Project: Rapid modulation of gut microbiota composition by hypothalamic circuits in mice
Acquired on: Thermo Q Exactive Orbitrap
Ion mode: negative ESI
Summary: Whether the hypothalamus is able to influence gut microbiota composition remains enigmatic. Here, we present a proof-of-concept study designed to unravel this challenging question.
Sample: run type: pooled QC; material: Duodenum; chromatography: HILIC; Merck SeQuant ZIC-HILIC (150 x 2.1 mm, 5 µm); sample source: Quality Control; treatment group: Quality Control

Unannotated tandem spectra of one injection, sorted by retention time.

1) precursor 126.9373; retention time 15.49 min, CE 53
| m/z | rel. int. |
|---|---|
| 68.5377 | 14 |
| 71.3256 | 12 |
| 82.9464 | 100 |
| 91.9903 | 19 |
| 101.8141 | 12 |
| 106.0673 | 13 |
| 106.2852 | 12 |

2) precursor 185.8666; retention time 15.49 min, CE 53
| m/z | rel. int. |
|---|---|
| 61.8848 | 27 |
| 61.9885 | 100 |
| 91.9940 | 40 |
| 135.9333 | 28 |
| 139.8748 | 48 |

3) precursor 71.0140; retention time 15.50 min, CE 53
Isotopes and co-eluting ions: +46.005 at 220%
| m/z | rel. int. |
|---|---|
| 56.0178 | 13 |
| 71.0139 | 100 |

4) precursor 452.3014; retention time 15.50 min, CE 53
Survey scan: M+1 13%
| m/z | rel. int. |
|---|---|
| 52.2696 | 61 |
| 56.6985 | 69 |
| 60.7058 | 64 |
| 113.0364 | 83 |
| 138.1091 | 89 |
| 207.4364 | 85 |
| 315.5374 | 88 |
| 360.6695 | 100 |

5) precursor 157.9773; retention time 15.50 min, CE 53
| m/z | rel. int. |
|---|---|
| 56.2805 | 5 |
| 60.5363 | 8 |
| 61.3048 | 6 |
| 61.9883 | 100 |
| 70.5043 | 6 |
| 75.7363 | 8 |
| 77.8615 | 7 |
| 82.4589 | 6 |
| 84.7275 | 7 |
| 112.0533 | 8 |
| 133.3095 | 7 |
| 153.5424 | 7 |
| 155.7132 | 8 |

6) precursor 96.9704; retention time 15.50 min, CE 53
| m/z | rel. int. |
|---|---|
| 60.0369 | 3 |
| 78.9595 | 67 |
| 79.9578 | 100 |

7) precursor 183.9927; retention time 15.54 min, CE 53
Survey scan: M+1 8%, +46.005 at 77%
| m/z | rel. int. |
|---|---|
| 58.8890 | 6 |
| 68.9959 | 100 |
| 69.9042 | 6 |
| 69.9992 | 39 |
| 91.9896 | 12 |
| 112.9874 | 8 |
| 113.9903 | 15 |
| 157.0206 | 7 |

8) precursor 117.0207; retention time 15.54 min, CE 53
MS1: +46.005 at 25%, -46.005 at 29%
| m/z | rel. int. |
|---|---|
| 59.5589 | 16 |
| 66.4013 | 17 |
| 73.0298 | 100 |
| 75.1614 | 19 |
| 91.9900 | 20 |
| 99.9266 | 40 |

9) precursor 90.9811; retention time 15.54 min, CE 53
| m/z | rel. int. |
|---|---|
| 50.2042 | 76 |
| 53.1720 | 82 |
| 55.9259 | 91 |
| 57.1621 | 87 |
| 57.5364 | 96 |
| 59.7021 | 89 |
| 59.8273 | 100 |
| 60.9046 | 89 |

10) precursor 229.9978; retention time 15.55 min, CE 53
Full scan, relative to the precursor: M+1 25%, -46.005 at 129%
| m/z | rel. int. |
|---|---|
| 68.9959 | 100 |
| 69.9994 | 34 |
| 112.9868 | 13 |
| 113.9905 | 21 |

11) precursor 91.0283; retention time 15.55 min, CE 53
| m/z | rel. int. |
|---|---|
| 50.9153 | 88 |
| 51.8725 | 86 |
| 55.8286 | 100 |
| 76.9123 | 96 |

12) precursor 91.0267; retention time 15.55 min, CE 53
| m/z | rel. int. |
|---|---|
| 56.5791 | 89 |
| 61.8052 | 90 |
| 65.9006 | 75 |
| 74.7364 | 100 |
